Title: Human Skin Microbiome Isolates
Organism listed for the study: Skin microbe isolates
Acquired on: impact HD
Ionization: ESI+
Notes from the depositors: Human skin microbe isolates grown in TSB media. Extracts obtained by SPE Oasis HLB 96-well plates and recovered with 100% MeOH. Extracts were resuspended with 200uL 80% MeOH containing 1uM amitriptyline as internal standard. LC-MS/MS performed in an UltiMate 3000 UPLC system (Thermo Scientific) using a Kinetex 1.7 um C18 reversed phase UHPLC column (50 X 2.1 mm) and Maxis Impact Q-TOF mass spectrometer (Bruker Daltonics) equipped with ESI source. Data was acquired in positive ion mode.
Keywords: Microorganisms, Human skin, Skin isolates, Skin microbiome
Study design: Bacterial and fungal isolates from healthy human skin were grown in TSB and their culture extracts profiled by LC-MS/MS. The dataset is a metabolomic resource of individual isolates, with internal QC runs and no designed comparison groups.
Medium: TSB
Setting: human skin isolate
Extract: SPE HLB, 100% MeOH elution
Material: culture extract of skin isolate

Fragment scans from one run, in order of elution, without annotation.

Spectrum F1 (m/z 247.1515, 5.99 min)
103.0218	5
120.0536	30
124.0599	100
125.0638	6
148.0628	28
154.0484	26
165.0898	8

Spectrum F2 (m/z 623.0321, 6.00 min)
269.9234	5
289.9312	8
331.9436	13
351.9514	9
353.9478	5
373.9567	5
393.9640	23
395.9624	5
413.9719	15
415.9677	15
455.9828	20
457.9813	7
475.9897	23
477.9859	41
540.0042	100
541.0065	10
558.0150	33
623.0319	94

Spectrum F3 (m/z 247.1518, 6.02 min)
70.0286	5
83.0288	11
98.0299	8
103.0223	7
107.0315	11
120.0523	20
124.0600	100
148.0631	29
153.0436	8
154.0520	24
165.0893	6
172.0906	11

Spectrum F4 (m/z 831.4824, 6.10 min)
154.9850	5
243.2176	5
285.2292	30
299.2466	100
300.2498	19
301.2498	4
435.2429	3
537.4783	4
685.0208	3

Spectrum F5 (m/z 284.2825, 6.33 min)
88.0432	14
102.0618	10
130.0966	3
158.1331	3
284.2820	100

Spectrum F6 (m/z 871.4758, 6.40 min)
194.9827	3
243.2173	2
256.9455	7
274.9562	47
299.2465	72
300.2495	17
301.2567	2
348.9965	5
475.2443	4
493.2480	4
555.2074	10
573.2192	100
574.2247	22
575.2222	4
871.4728	24

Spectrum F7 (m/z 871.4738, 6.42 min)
194.9809	4
256.9417	8
274.9555	51
299.2473	82
300.2486	13
348.9979	5
401.1983	5
493.2524	5
555.2089	8
556.2145	2
573.2181	100
574.2233	26
575.2242	6
871.4767	23

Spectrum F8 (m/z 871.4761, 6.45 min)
256.9426	8
274.9557	49
299.2462	70
300.2485	12
348.9979	4
401.2066	3
493.2500	3
555.2100	10
556.2103	2
573.2184	100
574.2208	18
575.2317	4
871.4716	22

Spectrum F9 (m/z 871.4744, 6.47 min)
194.9833	3
256.9432	10
274.9565	41
299.2458	65
300.2500	10
348.9964	4
401.2032	5
493.2482	4
555.2090	6
573.2187	100
574.2213	25
575.2248	4
576.2257	2
853.4569	3
871.4763	21

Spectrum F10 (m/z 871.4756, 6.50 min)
176.9699	3
256.9431	9
274.9568	39
299.2467	76
300.2474	11
301.2542	3
401.2003	6
493.2444	4
555.2102	5
573.2194	100
574.2241	17
575.2274	4
871.4749	23

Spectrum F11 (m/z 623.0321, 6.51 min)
287.9355	5
289.9314	7
290.9154	5
331.9446	14
333.9400	6
351.9524	8
353.9446	5
393.9632	23
413.9706	16
415.9665	12
455.9837	21
457.9787	7
475.9894	22
477.9857	36
540.0042	100
541.0060	11
558.0156	32
623.0314	87

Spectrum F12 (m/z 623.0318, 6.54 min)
269.9238	5
289.9310	8
331.9443	12
333.9404	5
351.9503	10
353.9468	5
373.9583	5
393.9639	23
413.9706	15
415.9669	14
455.9834	19
457.9792	5
475.9900	26
477.9851	35
540.0043	100
541.0052	9
558.0150	34
623.0312	83

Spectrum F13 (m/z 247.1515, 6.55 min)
98.0295	3
103.0235	3
107.0304	7
120.0527	19
124.0596	100
125.0636	6
148.0634	29
154.0493	9
165.0922	8
172.0899	3

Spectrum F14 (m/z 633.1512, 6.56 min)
194.9831	1
223.0461	4
225.0251	3
227.0208	2
284.9974	2
285.9969	2
286.9970	3
299.0471	3
300.0572	3
301.0461	4
355.0612	5
356.0614	3
357.0594	10
358.0576	2
360.0168	1
361.0206	3
373.0874	2
633.1495	100

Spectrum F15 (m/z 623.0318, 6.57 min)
269.9236	5
289.9312	8
290.9154	5
329.9489	5
331.9438	13
351.9504	10
353.9467	6
393.9644	24
413.9705	16
415.9663	15
455.9829	21
457.9813	6
475.9904	24
477.9856	36
540.0043	100
541.0078	11
558.0146	35
623.0317	90

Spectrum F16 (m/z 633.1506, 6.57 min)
149.0233	2
223.0468	4
224.0478	3
225.0426	4
268.9866	2
284.9963	4
285.9958	2
286.9918	3
299.0490	4
300.0559	2
301.0459	4
355.0630	5
356.0600	5
357.0580	8
358.0597	4
360.0219	2
361.0272	1
633.1508	100

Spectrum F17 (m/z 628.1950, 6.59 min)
223.0461	53
225.0259	33
266.9838	10
281.0399	12
284.9980	41
285.9982	12
299.0489	55
300.0502	15
301.0468	12
355.0617	100
356.0626	64
357.0601	20
358.0628	9
359.0175	20
371.0895	15
372.0952	11
429.0849	12
625.0413	12

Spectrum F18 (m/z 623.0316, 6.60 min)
289.9313	7
329.9492	6
331.9441	14
351.9509	8
353.9475	5
373.9560	5
393.9634	24
413.9715	16
415.9671	16
455.9831	18
457.9782	6
475.9894	25
477.9851	43
478.9841	5
540.0045	100
541.0067	10
558.0138	35
623.0313	98

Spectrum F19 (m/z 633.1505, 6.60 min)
73.0119	2
223.0470	7
224.0495	4
225.0370	6
281.0377	2
284.9995	6
286.0004	3
286.9977	5
299.0509	7
300.0533	3
301.0479	5
355.0581	5
356.0626	6
357.0573	15
358.0614	3
361.0164	3
373.0917	3
633.1498	100

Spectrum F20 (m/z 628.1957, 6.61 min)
73.0124	15
223.0468	55
224.0487	14
225.0279	42
281.0375	12
284.9977	50
285.9951	19
299.0491	58
300.0506	12
301.0496	12
303.0090	11
355.0624	100
356.0610	45
357.0599	22
359.0149	32
360.0245	11
371.0906	20
625.0359	21

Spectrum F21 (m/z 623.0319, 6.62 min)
269.9226	5
289.9303	8
331.9433	13
351.9509	9
353.9461	5
373.9557	5
393.9644	22
395.9591	5
413.9709	14
415.9673	12
455.9822	18
457.9794	5
475.9891	24
477.9857	39
540.0039	100
541.0040	9
558.0146	31
623.0316	88

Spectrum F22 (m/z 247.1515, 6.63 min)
83.0272	9
98.0282	5
103.0237	3
107.0324	4
120.0535	15
124.0596	100
148.0632	27
154.0495	7
165.0904	12

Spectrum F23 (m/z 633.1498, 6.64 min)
285.0014	5
285.9934	5
286.9927	7
299.0480	6
357.0607	11
631.4583	8
633.1496	100

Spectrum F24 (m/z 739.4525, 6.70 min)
194.9814	5
198.9539	57
216.9654	13
287.1815	7
299.0503	4
413.2616	6
423.1829	5
475.2376	11
497.2214	7
739.4529	100

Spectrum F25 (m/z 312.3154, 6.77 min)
88.0429	10
100.0475	3
102.0603	6
312.3161	100

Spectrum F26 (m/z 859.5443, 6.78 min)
198.9571	2
285.2375	1
299.2504	2
398.2270	1
524.4594	2
559.1984	2
573.2169	2
739.4481	2
740.4517	2
857.2071	1
857.4644	1
859.5409	100

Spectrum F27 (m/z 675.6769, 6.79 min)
83.0521	4
95.0538	4
97.0695	5
109.0714	5
111.0877	6
114.0628	5
121.0739	5
128.0810	5
135.0917	7
149.1084	6
163.1258	4
226.1989	4
303.2935	18
304.2985	4
321.3048	28
322.3083	7
338.3319	100
339.3367	29

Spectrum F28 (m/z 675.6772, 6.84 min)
97.0702	5
109.0726	5
111.0508	4
111.0870	5
114.0627	5
121.0736	5
135.0913	6
149.1085	5
156.1144	4
163.1262	5
184.1484	4
240.2162	4
254.2348	5
303.2930	19
321.3047	26
322.3103	8
338.3317	100
339.3360	26

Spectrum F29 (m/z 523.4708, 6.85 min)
83.0522	5
95.0533	16
97.0706	17
109.0724	13
123.0899	16
137.1055	12
151.1236	12
207.1905	7
520.2947	6
521.3048	7
523.4702	100

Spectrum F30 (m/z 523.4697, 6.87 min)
81.0358	11
83.0528	7
95.0542	43
96.0568	7
97.0685	8
109.0734	13
123.0885	9
137.1057	8
169.1140	6
184.8697	8
207.1999	7
225.2030	7
298.3354	6
521.3760	6
523.4686	100

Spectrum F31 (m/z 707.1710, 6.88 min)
194.9843	7
223.0466	4
224.0458	3
225.0271	4
284.9957	4
299.0504	4
300.0457	5
301.0474	3
343.0099	3
355.0622	5
356.0602	8
357.0605	13
359.0207	3
361.0158	5
373.0886	4
432.0815	4
523.4709	4
707.1701	100

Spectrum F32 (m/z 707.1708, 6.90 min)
194.9834	4
223.0469	5
224.0474	2
225.0385	2
284.9967	3
285.9978	3
286.9960	2
299.0495	4
300.0515	5
301.0453	4
355.0613	7
356.0613	6
357.0588	10
359.0221	4
361.0172	3
373.0895	3
431.0820	2
707.1697	100

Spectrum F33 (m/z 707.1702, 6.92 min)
194.9838	4
223.0470	7
225.0452	3
284.9967	5
285.9969	3
286.9960	4
299.0498	6
300.0536	4
301.0496	4
355.0615	9
356.0619	6
357.0575	11
358.0591	3
359.0220	4
361.0194	6
373.0924	2
431.0796	3
707.1708	100

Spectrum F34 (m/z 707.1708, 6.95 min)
194.9855	6
223.0449	6
224.0464	3
225.0416	3
284.9977	5
286.9928	3
299.0501	5
300.0478	3
301.0503	4
355.0617	7
356.0611	5
357.0591	10
358.0602	5
359.0185	4
360.0188	3
361.0170	6
373.0909	3
707.1689	100

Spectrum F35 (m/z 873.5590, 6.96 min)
176.9708	1
194.9828	1
212.1892	1
256.9431	1
274.9563	6
299.2464	12
300.2487	2
401.1972	1
402.1997	1
555.2076	1
573.2194	12
574.2200	4
575.2198	1
853.4519	1
871.4765	5
873.5582	100

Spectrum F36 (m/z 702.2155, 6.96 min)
149.0197	16
167.0335	19
194.9834	67
223.0472	64
225.0280	31
284.9984	41
286.9994	11
299.0528	43
300.0551	14
341.0081	10
355.0603	100
356.0624	30
357.0627	24
359.0190	63
360.0236	17
371.0933	15
373.0721	11
429.0808	25

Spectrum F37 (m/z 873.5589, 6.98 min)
194.9863	1
256.9428	1
274.9545	3
299.2474	6
300.2541	2
401.2017	1
493.2523	1
555.2102	1
573.2186	8
574.2208	2
575.2251	1
871.4726	4
873.5591	100

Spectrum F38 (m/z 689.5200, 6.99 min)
84.9952	27
95.0544	31
108.9992	43
123.0897	25
127.0123	63
137.1068	35
145.0243	82
211.1881	97
285.2319	36
299.2465	31
355.2386	100
369.2575	68
370.2589	42
373.2513	35
387.2684	31
523.4716	36
686.4411	64
687.4405	26

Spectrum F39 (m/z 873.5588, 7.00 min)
256.9443	1
274.9555	4
299.2454	6
300.2505	2
555.2085	1
573.2179	7
574.2235	3
871.4703	3
873.5581	100

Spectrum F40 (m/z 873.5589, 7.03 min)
256.9450	1
274.9557	5
299.2454	10
300.2501	2
348.9988	1
493.2566	1
555.2076	1
573.2197	13
574.2171	4
575.2233	1
739.4661	1
740.4573	1
741.4551	1
853.4539	1
871.4728	7
873.5593	100

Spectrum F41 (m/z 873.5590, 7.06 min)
194.9836	1
256.9425	1
274.9570	7
299.2457	14
300.2517	3
301.2515	1
349.0000	1
369.2565	1
401.1974	2
493.2501	2
555.2039	2
573.2221	13
574.2275	3
711.5021	1
739.4504	1
854.4568	1
871.4764	7
873.5596	100

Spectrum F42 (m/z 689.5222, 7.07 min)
84.9960	10
97.0717	7
109.0006	14
109.0720	11
127.0130	8
145.0254	12
163.9869	13
207.1899	8
211.1890	16
212.1920	7
225.2068	10
299.2448	10
355.2371	19
369.2556	23
370.2575	17
523.4722	15
686.4395	100
687.4417	27

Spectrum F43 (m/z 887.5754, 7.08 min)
194.9829	6
370.2577	1
523.4694	1
717.4707	1
718.4764	1
725.5235	1
739.4480	1
887.5744	100

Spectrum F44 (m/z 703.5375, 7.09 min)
95.0534	10
97.0705	10
108.9986	14
109.0720	10
123.0890	15
127.0140	15
137.1069	15
145.0245	34
151.1255	9
194.9843	20
207.1914	9
225.2035	18
243.2182	10
299.2481	22
355.0630	10
369.2551	100
370.2580	19
387.2660	38

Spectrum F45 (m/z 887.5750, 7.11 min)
194.9839	2
523.4711	1
717.4651	1
887.5743	100

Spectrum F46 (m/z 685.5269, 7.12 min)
83.0520	8
95.0544	16
108.9987	29
109.0716	7
123.0885	15
127.0115	17
137.1068	13
151.1256	7
207.1918	12
225.2041	14
243.2165	9
299.2460	100
300.2491	13
327.2415	15
369.2557	93
370.2584	31
523.4733	9
685.5246	7

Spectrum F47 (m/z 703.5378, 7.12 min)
84.9956	9
95.0547	12
108.9991	15
109.0723	11
111.0883	16
123.0895	19
127.0126	28
137.1070	14
145.0246	44
151.1243	14
207.1931	24
225.2043	28
243.2156	9
299.2463	27
369.2568	100
370.2595	28
387.2672	36
388.2709	11

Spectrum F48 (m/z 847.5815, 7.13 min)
108.9988	6
123.0905	3
125.1052	4
127.0123	7
145.0263	4
183.0441	7
225.2055	7
297.2287	4
299.2467	100
300.2513	20
327.2434	7
328.2450	4
369.2556	33
370.2584	6
387.2660	3
425.2869	4
443.2981	4
523.4700	4

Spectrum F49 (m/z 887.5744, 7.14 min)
194.9836	1
717.4648	1
887.5739	100

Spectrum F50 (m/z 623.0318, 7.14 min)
269.9237	5
287.9366	4
289.9309	8
331.9449	10
333.9412	4
351.9511	8
353.9476	5
393.9634	21
413.9695	12
415.9663	13
455.9844	18
457.9792	5
475.9896	21
477.9860	37
540.0042	100
541.0065	10
558.0162	31
623.0322	92

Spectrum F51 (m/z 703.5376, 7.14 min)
83.0523	10
84.9956	13
95.0548	20
108.9990	12
109.0725	14
111.0881	14
123.0898	18
127.0127	27
137.1067	17
145.0247	44
151.1245	12
194.9836	13
207.1928	20
225.2050	22
299.2461	25
369.2546	100
370.2581	30
387.2674	39

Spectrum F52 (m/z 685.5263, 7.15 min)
95.0538	9
108.9989	12
109.0723	13
111.0877	11
123.0894	15
127.0119	9
137.1070	9
151.1241	10
163.9905	10
194.9824	8
225.2033	19
299.2469	100
300.2503	26
327.2458	15
369.2541	96
370.2598	38
371.2585	9
523.4687	9

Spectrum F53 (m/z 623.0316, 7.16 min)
287.9351	4
289.9308	6
329.9498	5
331.9442	13
351.9510	10
353.9478	4
373.9574	5
393.9634	24
413.9709	16
415.9667	13
455.9829	22
457.9789	7
475.9891	23
477.9855	37
540.0036	100
541.0066	11
558.0156	34
623.0316	88

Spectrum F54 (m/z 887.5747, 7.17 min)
194.9837	3
523.4718	1
717.4708	1
718.4723	1
887.5741	100

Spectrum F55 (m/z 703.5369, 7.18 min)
84.9959	11
95.0541	14
109.0721	11
111.0879	19
123.0895	14
125.1055	9
127.0122	18
137.1061	17
145.0255	51
151.1236	12
194.9826	15
207.1930	14
225.2043	28
243.2172	11
299.2440	24
369.2548	100
370.2592	27
387.2673	25

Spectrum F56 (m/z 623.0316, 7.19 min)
269.9224	5
287.9352	5
289.9305	8
329.9503	5
331.9439	11
351.9510	7
353.9465	5
393.9641	22
413.9699	15
415.9661	13
455.9832	19
457.9791	7
475.9908	22
477.9859	36
540.0040	100
541.0080	8
558.0140	32
623.0319	92

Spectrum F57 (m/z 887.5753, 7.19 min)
194.9837	3
369.2571	1
387.2655	1
523.4742	1
717.4689	1
718.4691	1
887.5746	100

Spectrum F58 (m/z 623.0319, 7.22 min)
269.9246	5
287.9352	5
289.9312	11
291.9268	5
331.9436	11
351.9510	10
353.9478	5
393.9639	25
413.9708	18
415.9670	15
455.9834	21
457.9781	7
475.9908	23
477.9854	39
540.0046	100
541.0078	8
558.0151	33
623.0316	92

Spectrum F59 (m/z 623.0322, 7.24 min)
289.9320	9
291.9257	5
331.9434	14
333.9406	5
351.9524	9
353.9476	5
373.9569	5
393.9635	25
413.9716	17
415.9670	15
455.9824	19
457.9796	6
475.9904	23
477.9849	41
540.0040	100
541.0082	10
558.0161	33
623.0316	84

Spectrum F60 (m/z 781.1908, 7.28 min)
223.0469	8
224.0474	5
284.9963	9
299.0505	13
300.0522	10
301.0479	9
355.0603	29
356.0627	21
357.0588	25
358.0611	6
359.0219	8
360.0163	7
361.0175	9
371.0939	4
373.0890	5
429.0816	5
431.0820	6
781.1896	100

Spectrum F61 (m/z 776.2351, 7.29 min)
149.0215	9
223.0461	29
225.0276	12
281.0384	12
284.9972	23
297.0706	9
299.0503	42
300.0497	14
341.0094	11
355.0613	100
356.0622	40
357.0602	22
359.0201	41
360.0199	12
371.0937	23
372.0935	10
429.0817	19
430.0817	11

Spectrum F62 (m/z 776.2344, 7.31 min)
149.0205	10
223.0460	33
224.0459	8
225.0388	9
281.0371	11
284.9975	27
299.0498	56
300.0500	13
341.0081	11
355.0607	100
356.0623	36
357.0577	20
359.0204	34
360.0185	17
371.0930	26
372.0935	13
429.0840	18
430.0810	12

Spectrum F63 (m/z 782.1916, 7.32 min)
122.0690	7
184.0535	10
190.8838	7
223.0453	14
224.0430	8
225.0327	7
299.0504	17
300.0473	8
301.0462	9
355.0604	17
356.0636	15
357.0608	14
358.0564	12
359.0259	10
360.0171	8
361.0172	7
523.4680	14
782.1873	100

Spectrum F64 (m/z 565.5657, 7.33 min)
281.2832	13
282.2667	100
283.2703	14
284.2871	4
285.2881	3
299.2942	24
300.2980	6
309.3151	20
310.3005	94
311.3020	27
312.3120	5
327.3277	24
328.3290	6
563.3865	3
565.5649	8

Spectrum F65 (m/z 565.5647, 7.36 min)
281.2817	16
282.2676	100
283.2696	21
284.2812	9
299.2935	20
300.2987	4
309.3164	18
310.3001	89
311.3029	24
312.3067	4
327.3277	25
328.3315	5
565.5580	5

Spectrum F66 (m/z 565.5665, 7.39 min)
281.2815	14
282.2664	92
283.2689	16
284.2813	9
299.2953	21
300.2970	5
309.3147	17
310.2992	100
311.3034	20
312.3119	5
327.3274	14
328.3304	6
565.5667	4

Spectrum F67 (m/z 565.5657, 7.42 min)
281.2823	15
282.2664	86
283.2693	21
284.2790	10
285.2855	2
299.2936	24
300.2956	3
309.3148	21
310.3003	100
311.3031	28
312.3029	3
327.3302	16
328.3314	6
565.5609	4

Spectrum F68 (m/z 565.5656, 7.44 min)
256.2605	2
281.2810	19
282.2669	100
283.2694	21
284.2800	7
299.2948	18
300.2996	6
309.3162	16
310.3003	92
311.3022	26
312.3138	7
327.3280	15
328.3305	4
565.5655	7

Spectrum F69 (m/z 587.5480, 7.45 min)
437.1861	2
558.0186	6
585.4514	1
586.0460	2
587.5464	100

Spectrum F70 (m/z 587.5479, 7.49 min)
181.0612	1
190.8815	1
437.1862	2
455.9831	1
545.3554	1
558.0145	5
585.2988	1
585.4377	1
586.0445	1
587.5468	100

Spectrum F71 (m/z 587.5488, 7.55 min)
313.1554	2
437.1887	2
438.1916	3
558.0157	5
586.0466	2
587.5474	100

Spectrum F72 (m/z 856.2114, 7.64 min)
223.0473	10
284.9964	9
286.9937	6
299.0500	11
300.0488	9
301.0476	14
355.0594	31
356.0626	15
357.0592	39
358.0602	11
359.0195	7
360.0228	7
361.0204	13
373.0924	8
429.0807	6
430.0845	6
431.0801	7
856.2094	100

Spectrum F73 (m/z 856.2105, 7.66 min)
149.0225	6
223.0479	5
284.9975	9
299.0517	13
300.0520	6
301.0511	10
355.0618	19
356.0638	20
357.0608	22
358.0614	8
359.0201	7
359.0549	5
361.0151	11
371.0937	9
373.0891	6
431.0798	9
432.0817	6
856.2120	100

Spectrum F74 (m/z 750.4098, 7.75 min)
198.9546	4
226.9308	2
579.4611	10
580.4595	4
693.3481	3
695.3528	2
709.3818	100
710.3861	49
711.3818	60
712.3835	15
713.3810	4
